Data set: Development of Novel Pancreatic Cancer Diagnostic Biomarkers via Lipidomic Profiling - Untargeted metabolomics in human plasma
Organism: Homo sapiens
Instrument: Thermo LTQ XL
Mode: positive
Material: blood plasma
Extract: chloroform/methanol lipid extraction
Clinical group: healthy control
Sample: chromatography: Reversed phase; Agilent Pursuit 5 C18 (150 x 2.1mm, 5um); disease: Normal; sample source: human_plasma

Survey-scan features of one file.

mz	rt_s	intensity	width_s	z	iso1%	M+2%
121.122	37	4.7e7	8	-	-	-
121.122	42	4.9e7	5	-	-	-
121.122	47	5.5e7	5	-	-	-
121.122	56	5.4e7	11	-	-	-
157.083	57	6.8e5	2	-	-	-
199.168	61	6.7e5	3	-	-	-
260.193	61	5.4e5	2	-	-	-
121.122	62	6.1e7	4	-	-	-
62.068	62	7.0e5	7	-	-	-
80.947	64	2.5e6	6	-	-	-
162.112	64	2.3e6	3	-	-	-
138.906	64	1.6e6	3	-	-	-
96.921	64	1.2e6	3	-	-	-
114.066	64	2.6e6	14	-	-	-
203.052	66	6.5e6	12	-	-	-
83.046	68	1.3e7	14	-	-	-
118.086	68	3.3e6	16	-	-	-
116.070	68	1.4e6	10	-	-	-
136.047	69	1.9e6	10	-	-	-
281.171	71	2.5e6	17	-	-	-
157.083	71	2.0e6	16	-	-	-
140.068	71	1.8e6	7	-	-	-
301.140	72	1.1e7	18	1	17	-
90.976	72	5.5e6	10	-	-	-
158.963	72	3.9e6	9	-	-	-
317.114	72	2.9e6	13	-	-	-
226.951	72	2.9e6	8	-	-	-
219.026	72	2.4e6	12	-	-	-
106.950	72	1.5e6	8	-	-	-
242.925	73	1.5e6	4	-	-	-
135.002	74	1.4e6	4	-	-	-
132.101	77	7.5e6	16	-	-	-
166.086	77	3.1e6	7	-	-	-
245.135	80	2.3e6	3	-	-	-
399.243	80	1.3e6	5	-	-	-
145.017	81	1.3e6	10	-	-	-
264.060	83	9.1e6	4	1	14	35
229.140	87	5.7e6	5	-	-	-
207.158	87	5.4e6	5	-	-	-
185.114	87	2.0e6	4	-	-	-
